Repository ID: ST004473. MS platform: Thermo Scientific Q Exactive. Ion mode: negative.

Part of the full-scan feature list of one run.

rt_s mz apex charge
778 293.029 9.5e4 -
778 176.010 8.2e4 -
778 341.094 7.7e4 -
778 145.051 7.7e4 -
778 282.057 7.7e4 -
778 168.028 7.6e4 -
778 174.008 7.3e4 -
778 422.114 7.1e4 -
778 353.050 6.6e4 -
778 293.176 5.8e4 -
778 309.068 5.3e4 -
778 363.077 4.8e4 -
778 287.086 4.4e4 -
778 296.008 4.0e4 -
778 276.040 3.9e4 -
778 350.123 3.8e4 -
779 89.926 5.1e4 -
779 147.946 4.2e4 -
779 235.987 3.7e4 -
781 125.899 1.1e5 -
781 127.897 6.0e4 -
781 75.028 4.2e4 -
782 292.016 3.3e5 -
782 462.115 2.2e5 -
782 197.568 1.6e5 -
782 235.954 1.5e5 -
782 278.001 8.0e4 -
782 248.973 7.1e4 -
782 220.061 4.6e4 -
782 214.039 4.3e4 -
782 175.050 3.6e4 -
784 242.098 1.1e5 -
784 300.002 5.3e4 -
785 538.100 3.4e5 -
785 192.911 3.4e5 -
785 196.903 1.8e5 -
785 147.030 1.0e5 -
785 203.056 6.4e4 -
785 216.019 6.4e4 -
785 116.969 5.7e4 -
785 116.934 3.8e4 -
786 88.988 2.0e5 -
786 215.010 7.4e4 -
786 159.066 6.2e4 -
786 112.040 6.0e4 -
786 149.047 3.7e4 -
788 195.927 4.0e5 -
788 260.839 3.9e5 -
788 79.957 3.5e5 -
788 314.877 2.6e5 -
788 176.917 1.9e5 -
788 218.905 1.9e5 -
788 257.845 1.6e5 -
788 98.987 1.2e5 -
788 180.883 1.0e5 -
788 528.950 7.9e4 -
788 330.842 7.2e4 -
788 183.103 6.7e4 -
788 122.022 6.0e4 -
788 159.103 4.4e4 -
788 152.918 4.2e4 -
788 218.914 4.0e4 -
788 157.051 4.0e4 -
788 176.934 3.7e4 -
789 261.835 2.7e5 -
789 103.040 2.3e5 -
789 118.010 1.9e5 -
789 492.879 1.4e5 -
789 132.900 9.5e4 -
789 143.916 9.2e4 -
789 95.952 8.8e4 -
789 338.855 7.3e4 -
789 116.032 7.3e4 -
789 137.892 6.9e4 -
789 100.960 6.9e4 -
789 232.883 6.8e4 -
789 409.001 6.1e4 -
789 180.942 5.1e4 -
789 120.938 4.8e4 -
789 115.004 4.6e4 -
789 254.949 4.6e4 -
789 111.009 4.1e4 -
791 456.808 2.0e5 -
791 197.885 2.0e5 -
791 320.828 1.4e5 -
791 130.040 1.1e5 -
791 156.927 1.0e5 -
791 318.827 9.5e4 -
791 612.829 8.3e4 -
791 317.828 8.3e4 -
791 322.830 7.5e4 -
791 117.056 6.8e4 -
791 314.829 6.7e4 -
791 198.881 6.3e4 -
791 176.933 5.4e4 -
791 319.828 5.4e4 -
791 352.833 4.5e4 -
791 226.830 4.4e4 -
792 270.925 3.5e5 -
792 283.044 2.2e5 -
792 238.891 1.9e5 -
792 358.841 1.5e5 -
792 218.942 1.4e5 -
792 294.831 1.3e5 1
792 340.899 1.3e5 -
792 337.900 1.2e5 -
792 341.897 1.2e5 -
792 253.914 1.1e5 -
792 254.911 1.1e5 -
792 478.790 5.8e4 -
792 294.962 5.7e4 -
792 181.938 5.6e4 -
792 348.903 4.9e4 -
792 380.823 4.6e4 -
792 576.758 4.4e4 -
792 108.029 3.6e4 -
793 217.976 3.1e5 -
793 196.903 3.1e5 -
793 285.002 2.7e5 -
793 200.945 2.4e5 -
793 135.895 2.4e5 -
793 273.883 2.3e5 -
793 216.854 2.1e5 -
793 155.976 1.8e5 -
793 100.934 1.7e5 -
793 161.914 1.7e5 -
793 165.019 1.7e5 -
793 166.015 1.6e5 -
793 260.873 1.6e5 -
793 196.905 1.5e5 -
793 237.953 1.2e5 -
793 314.931 1.1e5 -
793 259.982 1.1e5 -
793 176.895 9.1e4 -
793 158.939 8.9e4 -
793 177.903 7.9e4 -
793 274.880 7.5e4 -
793 129.019 7.0e4 -
793 100.926 6.8e4 -
793 175.025 6.6e4 -
793 189.040 6.5e4 -
793 217.854 6.4e4 -
793 95.976 6.1e4 -
793 173.009 6.0e4 -
793 379.932 5.6e4 -
793 270.889 5.1e4 -
793 316.890 4.5e4 -
793 401.914 4.1e4 -
795 173.986 1.8e5 -
795 116.921 1.7e5 -
795 132.923 1.4e5 -
795 140.964 1.0e5 -
795 74.004 1.0e5 -
795 116.889 8.5e4 -
795 122.025 8.1e4 -
795 127.051 7.2e4 -
795 185.082 5.3e4 -
795 175.061 5.2e4 -
795 214.039 4.6e4 -
795 341.985 4.6e4 -
795 234.959 4.3e4 -
795 97.931 4.1e4 -
795 282.948 4.0e4 -
796 259.091 2.3e5 -
796 156.028 8.4e4 -
796 245.997 4.9e4 -
796 249.987 4.8e4 -
796 205.072 4.1e4 -
796 334.178 3.9e4 -
798 304.135 2.1e5 -
798 292.016 1.3e5 -
798 203.029 1.1e5 -
798 195.089 5.6e4 -
798 99.009 4.2e4 -
799 116.035 9.6e4 -
802 223.985 1.4e5 -
802 245.967 6.8e4 -
802 159.971 6.2e4 -
802 267.058 5.5e4 -
802 203.961 5.1e4 -
802 123.989 4.3e4 -
802 289.040 4.0e4 -
802 191.056 4.0e4 -
804 290.119 3.9e5 -
804 245.076 3.7e5 1
804 189.013 3.6e5 -
804 278.001 3.5e5 -
804 133.014 2.9e5 -
804 144.028 1.7e5 -
804 208.020 1.6e5 -
804 202.026 8.2e4 -
804 105.032 6.6e4 -
804 166.036 6.2e4 -
804 275.024 5.7e4 -
804 130.034 5.5e4 -
804 279.998 4.8e4 -
804 200.023 4.1e4 -
804 159.993 4.0e4 -
804 372.991 4.0e4 -
804 279.000 3.9e4 -
804 351.010 3.9e4 -
804 89.052 3.9e4 -
805 186.038 3.9e5 -
805 130.135 1.1e5 -
805 141.070 1.1e5 -
805 253.042 8.0e4 -
805 129.050 5.7e4 -
805 191.069 4.4e4 -
806 96.970 3.8e5 -
806 137.892 3.5e5 -
806 208.935 3.3e5 -
806 161.994 1.9e5 -
806 104.002 1.8e5 -
806 223.050 1.7e5 -
806 116.973 1.3e5 -
806 89.051 4.2e4 -
806 144.067 4.2e4 -
808 268.042 4.5e4 -
808 162.020 4.3e4 -
808 94.951 3.9e4 -
809 214.049 1.7e5 -
809 159.894 1.4e5 -
809 234.976 1.3e5 -
809 300.193 1.0e5 -
809 231.982 1.0e5 -
809 203.023 9.3e4 -
809 158.893 7.5e4 -
809 188.018 7.4e4 -
809 248.013 4.8e4 -
811 162.893 2.2e5 -
811 90.971 1.5e5 -
811 237.871 1.4e5 -
811 234.872 1.4e5 -
811 156.895 1.4e5 -
811 346.056 8.6e4 -
811 239.872 7.6e4 -
811 204.904 3.9e4 -
812 132.982 1.9e5 -
812 316.117 1.6e5 -
812 160.893 1.6e5 -
812 238.870 1.4e5 -
812 164.895 9.3e4 -
812 161.894 9.0e4 -
812 242.080 8.3e4 -
812 171.006 5.8e4 -
812 112.999 3.8e4 -
814 240.871 2.3e5 -
814 130.040 9.6e4 -
814 242.873 8.6e4 -
814 236.871 7.9e4 -
815 176.895 5.5e4 -
815 161.914 5.2e4 -
815 102.020 5.1e4 -
815 350.861 4.6e4 -
816 114.934 4.2e5 -
816 118.927 2.4e5 -
818 407.090 1.4e5 -
819 359.125 5.9e4 -
819 88.998 4.6e4 -
819 132.030 3.9e4 -
822 388.023 3.7e4 -
824 95.010 6.1e4 -
825 259.023 5.4e4 -
825 280.043 5.4e4 -
827 544.986 6.2e4 -
828 87.009 2.4e5 -
828 354.958 1.4e5 -
828 366.963 8.1e4 -
828 501.023 7.9e4 -
828 240.016 7.8e4 -
828 382.995 3.8e4 -
828 194.820 3.7e4 -
829 118.041 3.9e5 -
829 278.982 2.2e5 -
829 120.012 2.1e5 -
829 284.099 1.9e5 -
829 300.991 1.6e5 -
829 183.069 1.1e5 -
829 215.033 1.0e5 -
829 343.002 1.0e5 -
829 184.092 9.1e4 -
829 298.115 8.6e4 -
829 125.024 8.1e4 -
829 523.004 8.0e4 -
829 326.111 7.2e4 -
829 286.177 7.0e4 -
829 165.050 6.9e4 -
829 226.103 6.7e4 -
829 243.110 6.5e4 -
829 356.953 6.2e4 -
829 151.985 6.0e4 -
829 283.030 5.7e4 -
829 166.082 5.2e4 -
829 201.038 5.0e4 -
829 104.054 5.0e4 -
829 276.973 3.9e4 -
829 217.030 3.8e4 -
829 361.008 3.8e4 -
831 97.029 3.9e4 -
831 237.953 3.8e4 -
832 94.951 7.7e4 -
832 238.898 6.6e4 -
832 178.979 4.1e4 -
834 96.977 1.7e5 -
835 458.192 1.0e5 -
835 375.132 7.6e4 -
835 228.090 3.9e4 -
835 116.934 3.8e4 -
837 229.094 3.7e5 -
837 352.146 3.2e5 -
837 415.142 2.5e5 -
837 412.167 1.7e5 -
837 389.126 1.6e5 -
837 593.173 9.0e4 -
837 615.156 7.6e4 -
837 471.085 7.3e4 -
837 495.174 5.7e4 -
837 320.048 5.4e4 -
837 391.124 4.9e4 -
837 453.075 4.8e4 -
837 418.150 4.8e4 -
837 251.076 4.8e4 -
837 355.154 4.5e4 -
837 291.122 4.4e4 -
838 435.153 1.5e5 -
838 335.139 1.4e5 -
838 95.010 9.2e4 -
838 141.071 8.4e4 -
838 130.135 8.3e4 -
838 472.208 5.5e4 -
838 208.935 5.1e4 -
838 311.097 4.1e4 -
841 106.041 2.7e5 -
841 94.951 9.6e4 -
841 140.964 8.3e4 -
842 95.010 8.4e4 -
842 130.135 6.5e4 -
844 141.071 8.5e4 -
850 116.035 5.4e4 -
853 94.951 1.1e5 -
853 156.999 9.8e4 -
853 140.963 8.5e4 -
853 130.040 6.9e4 -
853 116.032 5.7e4 -
853 154.940 3.9e4 -
854 121.014 6.2e4 -
857 95.011 9.1e4 -
857 116.112 3.7e4 -
859 116.035 5.4e4 -
864 313.172 2.2e5 -
864 95.010 1.1e5 -
872 156.999 1.0e5 -
872 244.130 6.6e4 -
873 141.070 8.5e4 -
873 155.063 3.8e4 -
878 140.964 7.8e4 -
878 116.035 5.4e4 -
881 95.010 1.1e5 -
881 141.070 8.7e4 -
882 280.958 3.7e4 -
884 120.020 6.8e4 -
888 156.999 9.7e4 -
890 174.955 9.2e4 -
890 156.944 5.4e4 -
891 106.041 2.4e5 1
891 341.178 1.4e5 -
891 100.986 1.2e5 -
891 130.040 6.2e4 -
891 121.014 6.1e4 -
891 276.932 5.1e4 -
891 154.940 3.9e4 -
893 94.951 1.1e5 -
893 144.975 7.0e4 -
894 140.963 8.7e4 -
895 336.899 5.0e4 -
895 340.924 4.1e4 -
897 258.921 4.3e4 -
898 198.954 7.4e4 -
898 254.961 5.6e4 -
900 232.979 1.7e5 -
900 121.031 5.1e4 -
901 95.010 1.1e5 -
901 141.070 8.5e4 -
901 130.135 6.1e4 -
901 116.112 4.0e4 -
901 155.063 3.8e4 -
902 313.172 1.8e5 -
903 173.957 1.5e5 -
903 156.999 1.1e5 -
904 232.925 1.4e5 -
905 196.994 2.4e5 -
905 155.947 8.5e4 -
906 94.951 1.2e5 -
906 140.963 8.8e4 -
909 96.985 6.6e4 -
909 194.940 4.9e4 -
909 134.973 6.7e4 -
910 156.999 9.8e4 -
912 176.984 1.3e5 -
913 95.011 9.9e4 -
